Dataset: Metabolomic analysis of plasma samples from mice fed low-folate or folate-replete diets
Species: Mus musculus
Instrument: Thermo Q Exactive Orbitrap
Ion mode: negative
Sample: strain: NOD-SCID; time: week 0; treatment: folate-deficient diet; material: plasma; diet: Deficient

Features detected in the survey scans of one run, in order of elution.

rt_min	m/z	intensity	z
1.58	721.483	1.7e5	-
1.58	498.931	1.7e5	-
1.58	855.510	1.6e5	-
1.58	335.297	1.4e5	-
1.58	627.503	1.3e5	1
1.58	296.260	1.3e5	-
1.58	300.292	1.2e5	-
1.58	283.207	1.2e5	-
1.58	745.482	9.4e4	-
1.60	337.312	3.9e5	-
1.60	357.281	3.0e5	-
1.60	90.952	1.7e5	-
1.60	96.399	1.4e5	-
1.60	516.289	1.3e5	-
1.60	358.284	1.3e5	-
1.60	929.363	1.2e5	-
1.60	96.398	8.3e4	-
1.62	429.375	3.2e5	-
1.62	740.526	2.5e5	-
1.62	910.559	2.2e5	1
1.62	836.550	1.6e5	-
1.62	802.567	1.6e5	-
1.62	95.283	1.2e5	-
1.62	407.297	1.0e5	-
1.62	363.328	9.6e4	-
1.64	764.527	4.1e5	1
1.64	746.517	4.1e5	1
1.64	766.544	3.9e5	-
1.64	780.559	2.4e5	-
1.64	94.068	2.4e5	-
1.64	774.550	2.4e5	-
1.64	672.472	2.1e5	-
1.64	792.548	2.0e5	-
1.64	695.469	1.6e5	-
1.64	727.518	1.0e5	-
1.66	91.065	3.7e5	-
1.66	365.343	3.2e5	-
1.66	96.287	2.9e5	-
1.66	93.621	2.6e5	-
1.66	125.899	2.5e5	-
